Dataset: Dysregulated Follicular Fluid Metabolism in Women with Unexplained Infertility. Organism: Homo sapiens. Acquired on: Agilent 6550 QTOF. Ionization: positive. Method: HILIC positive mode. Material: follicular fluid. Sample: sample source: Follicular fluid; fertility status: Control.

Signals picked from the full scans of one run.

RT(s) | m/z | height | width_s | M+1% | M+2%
480 | 419.3113 | 3.0e3 | 251 | - | -
480 | 200.1377 | 2.2e3 | 26 | - | -
480 | 293.1852 | 2.2e3 | 96 | - | -
483 | 347.1340 | 3.6e3 | 146 | - | -
483 | 103.9545 | 3.5e3 | 308 | - | -
488 | 264.1039 | 6.6e3 | 228 | - | -
491 | 353.9327 | 3.9e3 | 217 | - | -
491 | 325.1779 | 2.7e3 | 50 | - | -
491 | 607.2597 | 2.3e3 | 121 | - | -
491 | 330.3333 | 2.2e3 | 144 | - | -
491 | 467.2573 | 2.1e3 | 35 | - | -
495 | 253.1550 | 3.6e3 | 39 | - | -
495 | 282.1167 | 2.9e3 | 39 | - | -
495 | 378.2020 | 2.5e3 | 28 | - | -
495 | 127.0713 | 2.4e3 | 62 | - | -
495 | 532.4028 | 2.0e3 | 27 | - | -
499 | 228.0955 | 2.3e3 | 35 | - | -
499 | 474.2646 | 2.1e3 | 20 | - | -
503 | 156.0757 | 5.0e3 | 109 | - | -
503 | 260.0941 | 4.2e3 | 47 | - | -
503 | 465.2384 | 3.9e3 | 612 | - | -
503 | 127.0492 | 3.1e3 | 19 | - | -
503 | 474.2360 | 2.6e3 | 24 | - | -
503 | 430.9982 | 2.3e3 | 75 | - | -
503 | 278.1130 | 2.2e3 | 32 | - | -
503 | 302.1845 | 2.0e3 | 75 | - | -
503 | 269.1136 | 1.9e3 | 32 | - | -
507 | 333.1773 | 3.8e3 | 201 | - | -
507 | 114.0902 | 3.6e3 | 90 | - | -
507 | 482.8238 | 3.1e3 | 16 | - | -
507 | 272.2558 | 2.9e3 | 307 | - | -
511 | 110.0696 | 5.1e3 | 91 | - | -
511 | 211.0697 | 4.4e3 | 62 | - | -
511 | 383.2263 | 3.6e3 | 32 | - | -
511 | 333.0220 | 2.4e3 | 101 | - | -
511 | 219.0881 | 2.3e3 | 31 | - | -
515 | 121.0746 | 2.4e3 | 97 | - | -
515 | 328.1043 | 2.2e3 | 28 | - | -
519 | 144.9806 | 6.3e3 | 331 | - | -
519 | 337.0057 | 2.4e3 | 300 | - | -
